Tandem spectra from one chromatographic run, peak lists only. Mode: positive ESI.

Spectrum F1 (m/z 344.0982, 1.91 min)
116.0499 4
125.0601 3
134.0608 100
135.0636 11
163.0813 2
243.1707 2
326.0856 4
344.0992 23

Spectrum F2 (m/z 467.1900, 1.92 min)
162.1429 5
175.0484 5
203.0469 5
245.0680 13
260.0521 5
269.1180 5
289.0548 34
290.0523 5
360.1026 5
467.1865 100

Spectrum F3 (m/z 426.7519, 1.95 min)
147.0439 20
179.0316 31
190.0839 28
219.0687 44
243.2073 18
263.0652 17
333.7210 25
379.0764 24
389.1355 23
426.7510 100

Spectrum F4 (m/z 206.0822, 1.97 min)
85.0272 13
107.9417 10
120.0811 100
147.0484 17
166.0370 12
173.0402 12
178.0534 13
184.0455 67
188.0650 30
206.0791 55

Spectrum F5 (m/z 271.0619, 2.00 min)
120.0782 11
129.0736 11
152.0586 10
172.0772 29
193.0507 26
202.0870 100
216.1009 11
224.1083 11
226.0865 37
256.1351 61

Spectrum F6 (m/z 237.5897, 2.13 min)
127.0324 37
147.0458 6
175.0400 15
186.1064 23
187.0404 9
187.1097 6
203.0711 100
204.0743 12
230.0964 56
231.0993 5

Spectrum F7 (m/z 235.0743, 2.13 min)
127.0327 39
171.0496 19
175.0400 16
186.1077 35
187.0390 15
203.0714 100
204.0767 6
219.0208 5
230.0970 66
235.0771 13

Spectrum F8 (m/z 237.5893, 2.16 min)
127.0332 31
143.0281 3
175.0386 28
176.0473 3
186.1065 18
187.0402 10
203.0710 100
204.0747 12
212.0812 3
230.0973 40

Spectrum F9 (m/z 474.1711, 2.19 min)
127.0324 70
185.0983 100
186.1006 32
207.1373 43
208.0693 31
225.1510 35
229.0861 46
430.1770 76
431.1784 33
474.1704 78

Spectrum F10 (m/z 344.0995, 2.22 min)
106.0644 6
134.0608 100
161.0572 14
205.0892 7
233.0310 8
243.1764 8
253.1223 7
310.0811 6
333.1113 6
344.0975 28

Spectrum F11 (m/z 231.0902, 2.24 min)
129.0691 29
159.0463 45
175.0403 43
176.0420 70
188.0775 23
199.2066 21
214.0585 39
215.0635 24
229.0850 48
231.0940 100

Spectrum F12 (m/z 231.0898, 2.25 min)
109.1098 27
170.0695 44
175.0402 34
176.0441 84
185.0639 34
188.0506 34
212.0813 45
214.0573 32
222.0708 30
229.0878 100

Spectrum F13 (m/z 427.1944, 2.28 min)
105.0198 10
159.0342 13
177.0589 8
187.0910 7
189.0161 8
205.0852 6
207.0554 11
215.0193 6
425.1848 7
427.1965 100

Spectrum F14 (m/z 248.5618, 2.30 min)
143.0014 7
147.0752 7
151.0380 100
177.0089 10
179.0211 14
203.0238 26
205.1029 7
221.0330 10
237.0536 26
246.0574 19

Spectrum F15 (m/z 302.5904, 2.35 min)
105.0337 100
177.0097 41
191.0395 28
219.0213 28
224.1087 46
237.0256 33
279.0437 70
280.0581 22
298.0769 75
301.0728 23

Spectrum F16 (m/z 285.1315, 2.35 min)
119.9934 9
133.1010 9
160.0615 8
200.0965 9
211.0702 8
226.1319 12
246.0937 11
254.9384 12
261.0789 13
285.1318 100

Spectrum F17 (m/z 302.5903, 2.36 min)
98.9802 23
105.0335 100
127.0411 23
177.0040 29
224.1056 41
237.0279 95
255.0385 28
259.0984 31
279.0380 58
298.0757 48

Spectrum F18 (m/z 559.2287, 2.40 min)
160.0784 26
175.0417 20
176.0697 86
191.1204 21
207.0653 67
241.0725 13
305.0366 12
394.0798 15
556.1689 13
559.2245 100

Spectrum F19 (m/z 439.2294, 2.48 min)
129.1015 7
159.1176 10
192.0649 8
203.0616 10
234.0592 7
275.0698 16
341.0703 8
389.1459 11
389.2577 7
439.2287 100

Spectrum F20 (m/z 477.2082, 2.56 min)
115.0404 15
133.0514 16
137.1072 10
145.0489 13
165.1010 52
183.1133 100
184.1167 9
227.1731 10
345.1658 20
477.2114 28

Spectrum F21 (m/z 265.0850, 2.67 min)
98.9780 8
158.9961 18
191.0374 10
203.0690 16
204.0777 8
219.0209 14
222.0805 9
231.0940 9
235.0676 9
265.0818 100

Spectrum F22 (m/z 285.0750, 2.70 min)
84.0868 8
137.0655 7
179.0259 8
200.9899 8
203.0732 9
236.1092 8
242.9377 7
273.0591 12
281.0611 8
285.0735 100

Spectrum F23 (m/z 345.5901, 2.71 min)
105.0335 100
140.9874 14
194.9989 11
201.0089 25
219.0191 24
224.1083 80
237.0288 50
261.0222 11
279.0395 84
303.0894 20

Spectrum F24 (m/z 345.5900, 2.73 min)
105.0344 100
201.0019 50
224.1078 48
237.0298 30
241.0632 32
243.1771 29
259.0932 39
279.0373 29
303.1013 31
312.0868 35

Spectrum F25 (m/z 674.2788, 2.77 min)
121.0656 12
185.0965 15
195.0791 16
207.0685 23
213.0924 82
215.1095 12
249.1085 18
349.1429 27
375.1454 20
674.2808 100

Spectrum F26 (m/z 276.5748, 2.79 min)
119.0502 17
143.0036 19
147.0438 17
161.0140 16
175.0388 50
203.0240 31
207.0656 100
221.0332 31
222.0476 42
256.0612 42

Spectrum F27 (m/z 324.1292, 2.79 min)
145.0491 26
207.0663 43
208.0991 26
211.0919 33
220.1723 26
223.0683 38
274.0986 35
280.1035 32
281.0794 100
282.0877 28

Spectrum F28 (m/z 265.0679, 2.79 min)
119.0486 18
147.0421 35
161.0122 17
175.0383 28
177.0156 20
203.0255 32
207.0668 100
221.0291 19
222.0439 27
256.0663 18

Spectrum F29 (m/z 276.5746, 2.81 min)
161.0143 19
175.0395 42
179.0227 19
203.0228 42
207.0673 100
221.0331 32
222.0474 41
231.0553 25
256.0616 48
265.0638 48

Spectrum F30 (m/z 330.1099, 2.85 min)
175.0368 27
219.0219 21
225.0611 24
231.1055 23
237.0296 27
289.0819 30
298.0872 100
307.0974 54
316.1037 67
328.1632 42

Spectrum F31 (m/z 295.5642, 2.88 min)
175.0404 15
189.0516 16
203.0706 36
219.0174 18
237.0330 17
245.0837 46
259.0999 22
275.0529 19
284.0580 100
293.0606 72

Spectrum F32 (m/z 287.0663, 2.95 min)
181.0981 3
216.0533 15
224.1154 4
246.7382 3
249.0333 5
259.0723 48
260.0795 6
266.0638 4
275.0693 4
287.0670 100

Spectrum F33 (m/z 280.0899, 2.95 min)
85.0289 87
176.0837 75
219.0190 85
222.0530 58
222.1123 63
248.0640 83
260.1425 82
271.0862 100
272.0564 75
274.1102 80

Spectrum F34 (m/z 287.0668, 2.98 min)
105.0317 27
216.0533 30
219.0215 12
224.1086 27
229.0818 14
244.9531 10
259.0704 82
265.0870 10
266.0656 15
287.0653 100

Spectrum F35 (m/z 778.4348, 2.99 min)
141.1038 3
161.1318 3
207.0614 3
213.0938 4
237.1329 3
334.1830 4
690.3666 3
750.4545 5
761.4015 3
778.4359 100

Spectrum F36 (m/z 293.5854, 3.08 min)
98.9750 14
105.0333 85
157.0201 14
175.0342 13
177.0106 34
201.0091 15
224.1084 100
225.1104 12
237.0218 13
251.0709 36

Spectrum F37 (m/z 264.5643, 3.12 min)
105.0337 100
116.9851 18
158.9983 21
177.0079 31
191.0228 29
195.0189 15
202.9907 13
224.1079 85
244.9975 18
263.0081 29

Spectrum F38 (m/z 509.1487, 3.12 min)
105.0335 38
224.1071 92
225.1125 20
242.1167 50
244.0973 69
264.0977 20
426.1545 52
460.1301 29
468.1636 100
502.1451 14

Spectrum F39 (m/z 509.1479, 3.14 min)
242.1221 14
244.0982 18
245.0621 23
247.0956 68
248.1004 20
281.0765 31
289.0552 100
426.1513 18
468.1591 18
469.1658 16

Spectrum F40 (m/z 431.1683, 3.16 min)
165.1026 91
181.0961 29
183.1146 100
228.0706 31
244.0613 80
245.0672 29
269.0926 30
313.1217 87
359.1228 37
360.1444 25

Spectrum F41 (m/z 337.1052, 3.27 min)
81.0327 14
133.0597 14
145.0612 9
175.0344 10
214.2083 8
217.1202 9
229.0898 13
256.1236 9
282.0920 11
337.1047 100

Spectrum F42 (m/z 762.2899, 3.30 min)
145.0606 34
189.0333 9
207.0637 6
213.0871 7
249.0555 7
633.2439 7
674.1985 21
675.1998 9
760.2360 27
762.2918 100

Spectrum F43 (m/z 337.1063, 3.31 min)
183.1137 8
224.0828 7
242.1024 12
258.1140 8
259.1071 8
263.1170 11
264.1054 14
268.1138 11
282.1176 10
337.1036 100

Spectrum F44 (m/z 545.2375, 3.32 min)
425.2396 19
431.2060 37
453.2293 34
471.2364 42
489.2415 21
498.4941 57
501.2416 23
507.5087 22
543.2307 18
545.2382 100

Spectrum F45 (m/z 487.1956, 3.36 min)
161.0591 55
178.0782 22
223.1098 22
259.0990 29
265.1327 20
287.1077 22
423.1764 21
443.2475 22
484.2275 22
487.1956 100

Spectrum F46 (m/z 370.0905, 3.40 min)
95.0846 4
127.0391 5
175.0376 4
260.0901 4
294.1353 4
327.1613 8
342.0611 15
359.6708 4
368.1755 4
370.0912 100

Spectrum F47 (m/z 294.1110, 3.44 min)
134.9455 10
180.0405 11
202.9643 9
241.9552 11
263.1046 9
269.0767 18
273.0224 11
273.0732 10
283.0750 9
294.1129 100

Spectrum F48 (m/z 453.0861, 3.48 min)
175.0398 10
187.0390 5
203.0714 100
204.0750 15
245.0828 34
246.0867 2
453.0871 3

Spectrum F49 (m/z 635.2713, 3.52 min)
262.1521 23
355.1202 19
407.2226 31
435.2114 20
443.2357 26
453.2298 60
471.2311 100
472.2433 31
575.2482 29
576.2475 23

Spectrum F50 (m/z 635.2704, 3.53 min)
262.1562 19
407.2181 27
425.2365 29
435.2194 20
453.2326 40
471.2324 100
472.2354 30
557.2435 20
575.2467 40
635.2729 20

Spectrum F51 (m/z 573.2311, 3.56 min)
312.1214 8
345.2401 5
349.1389 6
399.1841 5
451.2093 6
459.1979 14
529.2334 9
555.2180 5
571.2633 5
573.2318 100

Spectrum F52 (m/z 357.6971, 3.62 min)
126.0968 18
136.0786 100
188.0786 15
253.0854 21
287.0974 17
299.1327 16
299.1550 15
302.0741 15
350.0688 21
357.6997 16

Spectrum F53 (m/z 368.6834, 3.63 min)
235.1025 24
327.1572 24
332.6698 25
336.3570 27
346.6661 43
351.1734 30
355.6700 30
359.1643 35
360.1706 27
368.6779 100

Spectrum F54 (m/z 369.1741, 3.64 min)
127.0370 14
178.0770 13
183.0730 11
187.0423 14
237.0241 13
276.1306 13
359.1692 27
360.1685 26
367.1285 13
369.1763 100

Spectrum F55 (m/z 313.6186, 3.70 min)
149.0607 81
197.1316 44
215.0865 45
235.1006 68
238.0987 50
240.0384 48
249.0818 44
250.1056 55
259.1081 100
272.1001 44

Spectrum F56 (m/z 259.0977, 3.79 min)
174.0544 10
183.0677 9
184.0764 21
226.1245 68
227.0720 13
227.1243 7
229.0516 24
243.0591 12
244.0719 8
259.0978 100

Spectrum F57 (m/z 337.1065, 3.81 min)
141.0116 6
175.0503 7
191.0617 7
213.1222 6
282.0977 11
297.1187 7
307.0798 6
331.9364 6
335.1419 6
337.1039 100

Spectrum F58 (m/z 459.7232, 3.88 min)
145.1025 7
159.0775 12
229.0882 26
285.0387 10
345.1553 7
367.1378 7
411.2056 10
445.7252 16
446.2123 10
459.7260 100

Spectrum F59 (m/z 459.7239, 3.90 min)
215.1081 4
229.0867 4
308.0875 4
315.6767 4
353.6690 4
396.6927 4
410.2096 8
445.7253 11
446.2313 9
459.7247 100

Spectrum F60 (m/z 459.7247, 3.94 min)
185.1024 4
187.0414 5
229.0904 5
323.1399 5
331.1545 5
357.1508 4
360.6741 5
445.7292 4
446.2298 5
459.7251 100

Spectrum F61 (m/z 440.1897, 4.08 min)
85.0254 6
145.0522 7
161.1340 8
213.0926 7
247.1038 6
308.0922 6
359.1580 8
364.1348 7
392.8792 7
440.1879 100

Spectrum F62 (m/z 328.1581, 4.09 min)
217.0571 14
239.0631 13
253.0880 13
255.0686 19
271.0997 24
272.0936 79
273.0945 14
297.1154 26
310.0864 13
328.1578 100

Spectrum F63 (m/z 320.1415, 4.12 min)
130.0685 19
162.0522 14
224.1091 15
256.1342 20
263.1154 54
281.0736 17
285.0638 25
303.0788 20
318.0953 34
320.1440 100

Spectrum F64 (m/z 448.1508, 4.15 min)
127.0401 23
177.0080 15
219.0177 18
261.0320 15
279.0367 32
396.1461 100
397.1487 24
426.1559 61
426.6611 27
427.1472 14

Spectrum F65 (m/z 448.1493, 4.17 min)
81.0398 10
177.0123 12
199.1113 14
237.0332 12
279.0414 19
288.0821 17
362.0563 17
396.1421 79
426.1566 100
426.6572 17

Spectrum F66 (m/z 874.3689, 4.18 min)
145.0484 33
273.0671 22
288.0873 100
599.2415 34
617.2485 34
635.6642 22
657.2491 31
659.2621 27
717.2832 39
874.3561 56

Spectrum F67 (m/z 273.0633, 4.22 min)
190.0887 16
211.0693 20
229.0885 48
230.0556 15
234.9518 24
245.0761 30
256.1458 21
257.0706 27
257.9787 17
273.0620 100

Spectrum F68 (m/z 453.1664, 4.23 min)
351.0977 7
377.1139 25
378.1135 4
392.1338 8
393.1428 5
394.1473 4
405.1057 3
407.1602 19
408.1680 5
453.1677 100

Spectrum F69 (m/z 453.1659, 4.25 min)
309.0613 4
339.0988 4
349.1213 4
351.0962 4
377.1160 14
377.1491 4
378.1158 4
392.1396 7
407.1632 24
453.1679 100

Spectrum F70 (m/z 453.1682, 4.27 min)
229.0861 8
305.0927 9
363.0996 9
375.1269 8
377.1158 9
405.1255 8
407.0981 8
407.1563 16
408.1629 22
453.1643 100

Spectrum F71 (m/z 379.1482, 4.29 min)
98.9751 30
158.9974 28
177.0083 32
195.0223 9
285.1202 12
307.1196 60
316.1252 62
325.1294 27
338.1249 14
347.1255 100

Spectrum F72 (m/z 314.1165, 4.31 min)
143.0878 62
145.1020 56
171.0926 57
220.1068 62
238.0792 57
263.1103 66
282.0929 84
291.1066 100
292.0916 75
301.0924 65

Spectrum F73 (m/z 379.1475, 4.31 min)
121.0311 13
121.1065 11
158.9984 23
177.0067 20
266.1188 13
285.1289 15
307.1197 24
316.1249 34
325.1339 19
347.1256 100

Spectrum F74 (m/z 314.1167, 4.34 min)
149.0616 70
153.0400 20
194.0748 15
243.0764 18
263.1032 15
268.0941 16
282.0985 100
291.0704 22
294.1045 15
302.1081 19

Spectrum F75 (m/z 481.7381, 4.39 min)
251.0681 6
257.0984 3
293.1640 3
373.1700 3
379.1648 3
411.1952 3
467.7331 3
472.7354 8
473.2334 8
481.7384 100

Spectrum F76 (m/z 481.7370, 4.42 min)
136.9175 9
187.0383 7
213.0950 9
251.0640 33
343.9812 9
413.6617 6
466.7349 10
472.7222 9
479.2122 7
481.7385 100

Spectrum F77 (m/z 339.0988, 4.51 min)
105.0340 24
202.1195 6
277.0787 8
282.0956 30
293.1354 6
294.1042 24
311.1019 43
324.1609 18
337.1047 30
339.0980 100

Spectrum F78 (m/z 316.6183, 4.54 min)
149.0609 42
157.1004 15
238.1058 21
243.0992 13
251.0924 17
273.0781 18
282.0966 100
283.0915 21
294.1029 15
315.0707 12

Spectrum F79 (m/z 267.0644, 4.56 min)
161.0375 7
168.0769 8
174.9177 9
229.0721 7
235.1326 6
246.1002 8
251.2000 15
264.1069 6
265.0882 7
267.0630 100

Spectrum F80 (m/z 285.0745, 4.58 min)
199.9445 19
203.0318 23
229.1090 16
241.0860 16
245.0840 32
267.0622 27
273.0619 100
274.0679 23
282.0656 40
282.0931 36

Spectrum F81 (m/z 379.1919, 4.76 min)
95.0100 10
159.0089 100
175.0373 7
217.0881 8
231.1044 10
247.0603 8
305.0658 9
357.1259 10
367.1430 8
379.1895 22

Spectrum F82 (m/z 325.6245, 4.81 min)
131.0002 46
228.0541 43
239.0690 54
251.0908 51
268.1006 54
271.0967 100
282.0903 67
285.1190 79
293.0948 47
297.1165 55

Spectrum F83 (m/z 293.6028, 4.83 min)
82.9817 11
96.0455 12
120.9953 11
144.0781 10
207.0909 14
243.1053 12
260.0920 11
269.0805 14
281.1599 13
282.0945 100

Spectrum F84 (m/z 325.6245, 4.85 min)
211.0746 31
241.0505 30
241.1771 31
271.0984 100
282.0916 77
285.1148 35
292.1208 43
297.1260 32
302.0930 32
304.1041 30

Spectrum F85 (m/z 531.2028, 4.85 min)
161.0606 29
477.1848 52
483.1750 44
486.1918 69
490.1764 54
490.6799 32
493.1858 100
499.1841 83
499.6813 47
501.1815 65

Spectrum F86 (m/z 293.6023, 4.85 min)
182.0592 12
216.0914 13
230.0670 13
251.0686 25
252.0774 13
260.0983 14
269.0844 18
270.0869 13
282.0947 100
291.1052 14

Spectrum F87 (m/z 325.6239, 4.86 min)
155.0856 38
239.0712 74
243.0326 40
271.0953 70
272.1008 52
282.0972 67
285.1079 100
293.0827 76
297.1075 80
304.0989 48

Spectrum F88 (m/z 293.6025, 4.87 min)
170.0816 35
171.0778 33
175.0407 38
184.0889 32
226.0722 38
244.9717 38
251.0730 74
260.0996 34
282.0930 100
288.0353 33

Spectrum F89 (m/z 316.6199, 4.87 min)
149.0586 8
268.0976 7
273.0941 12
282.0950 100
283.0988 5
285.1015 7
288.0520 14
291.0953 6
294.1067 15
296.1049 5

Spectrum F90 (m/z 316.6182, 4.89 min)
95.0159 17
149.0613 70
202.0527 16
273.0979 18
282.0918 100
283.0980 22
288.0485 16
291.0953 16
292.1049 20
294.1062 32

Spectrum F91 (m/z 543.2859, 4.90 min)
181.0890 63
188.0700 29
196.1121 100
224.1085 25
242.1204 17
260.1324 60
266.1557 22
498.4976 41
507.4973 40
543.2888 94

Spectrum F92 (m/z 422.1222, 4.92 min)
262.1116 4
269.9195 4
291.9345 4
332.8768 4
348.0869 6
361.0567 9
389.2014 4
394.0859 24
412.1767 4
422.1190 100

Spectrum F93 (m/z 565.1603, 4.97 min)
272.0915 24
273.0959 5
294.0749 100
295.0779 14
296.0819 4
312.0882 4
337.1094 4
346.0601 7
349.0558 3
364.0581 3

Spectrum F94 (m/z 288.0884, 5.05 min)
145.0609 9
149.0411 12
192.9104 14
203.0401 8
237.0507 9
266.0745 20
273.0668 54
275.0748 15
286.1075 10
288.0878 100

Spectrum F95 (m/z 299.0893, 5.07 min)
201.0366 11
229.0861 17
230.0832 18
231.0988 21
259.0531 11
259.0935 11
269.9254 12
272.0567 100
286.0689 36
287.0786 72

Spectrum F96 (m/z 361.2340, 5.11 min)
81.0306 25
125.0575 44
201.1258 30
259.0997 16
259.1696 100
268.1202 16
299.9078 14
326.6765 14
337.1669 14
361.2354 43

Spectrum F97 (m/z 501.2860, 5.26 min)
156.0946 5
161.0613 6
201.1647 6
229.0892 10
238.1359 6
315.1960 13
343.2274 100
344.2284 26
371.1791 5
441.2643 6

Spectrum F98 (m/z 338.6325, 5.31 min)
116.9855 34
140.0051 34
176.0228 43
216.1138 23
229.0972 28
234.0951 47
243.0957 27
252.1047 24
273.1079 25
337.1056 100

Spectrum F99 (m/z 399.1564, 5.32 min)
145.0646 8
150.0549 100
151.0578 10
161.0974 7
167.0579 10
168.0658 27
187.0738 13
232.0992 14
234.1124 48
399.1566 63

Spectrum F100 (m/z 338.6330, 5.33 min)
98.9762 28
116.9858 27
134.9963 19
140.0043 16
158.0096 21
176.0216 26
234.0866 15
243.0981 52
295.0961 17
337.1073 100

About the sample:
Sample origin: Citrus sinensis
Acquired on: maXis 4G
Preparation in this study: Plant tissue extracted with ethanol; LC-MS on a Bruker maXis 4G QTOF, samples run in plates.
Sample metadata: material: Roots; strain: Hamlin; hlb disease rating: 1; genotype: rootstock: Swingle
Dataset: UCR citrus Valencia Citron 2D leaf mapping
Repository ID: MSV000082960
